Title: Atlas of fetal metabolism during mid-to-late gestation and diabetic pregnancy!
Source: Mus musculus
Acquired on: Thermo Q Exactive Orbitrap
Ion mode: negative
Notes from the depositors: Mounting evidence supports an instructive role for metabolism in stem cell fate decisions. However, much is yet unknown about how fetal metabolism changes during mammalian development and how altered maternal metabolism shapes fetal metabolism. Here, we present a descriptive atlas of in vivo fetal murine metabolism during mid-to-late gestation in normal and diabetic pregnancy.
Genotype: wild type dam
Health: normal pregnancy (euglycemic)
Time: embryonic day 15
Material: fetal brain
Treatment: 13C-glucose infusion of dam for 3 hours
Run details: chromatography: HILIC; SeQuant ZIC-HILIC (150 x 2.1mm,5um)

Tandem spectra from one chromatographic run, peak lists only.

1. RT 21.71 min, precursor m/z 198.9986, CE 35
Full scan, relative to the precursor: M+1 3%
strong, > 25 % | 128.9952 / 68.9942
medium, 5–25 % | 58.9923 / 154.9581 / 146.9857 / 78.9574
weak, ≤ 5 % | 180.9553

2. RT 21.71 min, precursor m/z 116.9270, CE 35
strong, > 25 % | 116.9269 / 60.9916
medium, 5–25 % | 99.9242 / 73.0280 / 72.9682
weak, ≤ 5 % | 74.9921 / 99.0071 / 59.0123 / 75.0146

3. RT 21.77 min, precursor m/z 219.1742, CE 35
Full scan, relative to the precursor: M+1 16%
strong, > 25 % | 219.1742
weak, ≤ 5 % | 219.0901 / 219.1396 / 219.2193 / 219.2710 / 219.2476

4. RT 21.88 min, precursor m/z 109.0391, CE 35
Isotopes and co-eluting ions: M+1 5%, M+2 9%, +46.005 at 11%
strong, > 25 % | 91.2439 / 77.9047 / 91.2386 / 98.4168 / 58.2901 / 65.0693 / 83.5892 / 94.1730

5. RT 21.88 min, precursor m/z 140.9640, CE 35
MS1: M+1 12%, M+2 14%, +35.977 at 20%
strong, > 25 % | 74.9922
medium, 5–25 % | 75.9931
weak, ≤ 5 % | 56.9944 / 140.9640 / 117.0390

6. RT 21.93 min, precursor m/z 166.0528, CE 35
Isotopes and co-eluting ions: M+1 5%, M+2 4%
strong, > 25 % | 166.0527 / 79.9557
medium, 5–25 % | 68.9942 / 122.9659
weak, ≤ 5 % | 80.9636 / 140.9763 / 60.9916

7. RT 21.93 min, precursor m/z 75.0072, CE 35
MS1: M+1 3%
strong, > 25 % | 75.0072
weak, ≤ 5 % | 72.9916 / 50.5029 / 67.8907 / 59.6620 / 59.4631

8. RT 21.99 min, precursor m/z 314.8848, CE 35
strong, > 25 % | 296.8733 / 314.8838
medium, 5–25 % | 274.8929 / 284.8993 / 206.9720 / 169.0959 / 196.0575 / 129.0289

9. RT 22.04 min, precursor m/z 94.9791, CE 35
strong, > 25 % | 76.9684 / 94.9791

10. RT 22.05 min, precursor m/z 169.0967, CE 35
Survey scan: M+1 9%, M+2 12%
strong, > 25 % | 169.0968
medium, 5–25 % | 142.1219 / 150.9365 / 100.9950

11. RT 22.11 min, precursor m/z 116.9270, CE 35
strong, > 25 % | 116.9269 / 60.9916 / 72.9681
medium, 5–25 % | 73.0280 / 99.9242 / 74.9922
weak, ≤ 5 % | 90.9698 / 59.0123 / 99.0079 / 56.9630

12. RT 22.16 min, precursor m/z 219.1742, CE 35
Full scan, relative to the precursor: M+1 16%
strong, > 25 % | 219.1743
weak, ≤ 5 % | 219.0903 / 219.1308 / 219.2714 / 219.2496 / 219.1389

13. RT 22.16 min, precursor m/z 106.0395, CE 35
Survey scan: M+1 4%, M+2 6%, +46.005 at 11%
strong, > 25 % | 106.0394 / 65.0129
medium, 5–25 % | 87.9241

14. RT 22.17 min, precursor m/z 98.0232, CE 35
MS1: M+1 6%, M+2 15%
strong, > 25 % | 98.0231
medium, 5–25 % | 60.9915
weak, ≤ 5 % | 67.0722

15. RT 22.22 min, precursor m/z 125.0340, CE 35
strong, > 25 % | 125.0338 / 99.8975 / 61.3486

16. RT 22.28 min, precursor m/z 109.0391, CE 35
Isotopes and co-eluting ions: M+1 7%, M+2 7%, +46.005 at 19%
strong, > 25 % | 86.7617 / 68.0125 / 58.0282 / 91.2411 / 104.6446 / 82.1455 / 64.7238 / 58.7053 / 61.4630

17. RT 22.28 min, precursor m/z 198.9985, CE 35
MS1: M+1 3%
strong, > 25 % | 128.9953 / 68.9942
medium, 5–25 % | 58.9924 / 154.9581 / 146.9857 / 78.9574
weak, ≤ 5 % | 132.9831 / 180.9552

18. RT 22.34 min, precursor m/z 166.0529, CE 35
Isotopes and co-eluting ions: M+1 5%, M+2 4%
strong, > 25 % | 166.0527 / 79.9557
medium, 5–25 % | 68.9942
weak, ≤ 5 % | 122.9659 / 80.9636 / 140.9763 / 60.9916

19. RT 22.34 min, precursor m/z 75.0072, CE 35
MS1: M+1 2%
strong, > 25 % | 75.0072
weak, ≤ 5 % | 72.9917 / 72.4711 / 70.6640 / 62.7485 / 69.1798 / 68.6778 / 60.9917

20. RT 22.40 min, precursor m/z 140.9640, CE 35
strong, > 25 % | 74.9922
medium, 5–25 % | 75.9931
weak, ≤ 5 % | 140.9642 / 56.9943

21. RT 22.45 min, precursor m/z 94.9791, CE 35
strong, > 25 % | 76.9684 / 94.9790

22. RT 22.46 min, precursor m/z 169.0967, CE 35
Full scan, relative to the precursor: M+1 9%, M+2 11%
strong, > 25 % | 169.0967
medium, 5–25 % | 94.9912 / 142.1219 / 125.0957 / 150.9369 / 50.0435 / 71.0122 / 80.0446

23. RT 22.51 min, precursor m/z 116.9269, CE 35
strong, > 25 % | 116.9270 / 60.9916 / 73.0279 / 72.9682
medium, 5–25 % | 99.9242 / 74.9922
weak, ≤ 5 % | 59.0123 / 99.9188 / 55.0340 / 83.0459

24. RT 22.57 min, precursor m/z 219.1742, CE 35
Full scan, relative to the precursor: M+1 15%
strong, > 25 % | 219.1742
weak, ≤ 5 % | 78.9575

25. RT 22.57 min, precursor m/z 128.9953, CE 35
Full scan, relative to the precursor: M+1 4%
strong, > 25 % | 128.9952 / 58.9924 / 68.9942
medium, 5–25 % | 85.0280
weak, ≤ 5 % | 119.1386

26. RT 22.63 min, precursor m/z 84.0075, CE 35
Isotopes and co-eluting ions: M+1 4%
strong, > 25 % | 75.3782 / 54.6483 / 53.1744 / 54.0988

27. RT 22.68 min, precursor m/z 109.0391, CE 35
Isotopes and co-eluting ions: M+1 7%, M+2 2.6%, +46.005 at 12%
strong, > 25 % | 68.0126 / 86.9765 / 103.9933 / 90.9025 / 65.8866 / 77.9521

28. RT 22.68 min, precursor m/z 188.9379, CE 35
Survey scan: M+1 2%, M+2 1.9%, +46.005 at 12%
strong, > 25 % | 188.9377 / 56.9943
medium, 5–25 % | 148.9601 / 59.9837 / 114.9631
weak, ≤ 5 % | 110.9082 / 87.0157

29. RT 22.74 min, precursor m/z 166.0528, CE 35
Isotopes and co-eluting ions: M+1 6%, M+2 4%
strong, > 25 % | 166.0527 / 79.9557
medium, 5–25 % | 68.9942 / 122.9659
weak, ≤ 5 % | 80.9635 / 140.9763 / 60.9917

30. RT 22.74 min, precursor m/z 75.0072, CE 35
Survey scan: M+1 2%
strong, > 25 % | 75.0072
medium, 5–25 % | 72.9915
weak, ≤ 5 % | 66.0881 / 58.6614 / 60.0629
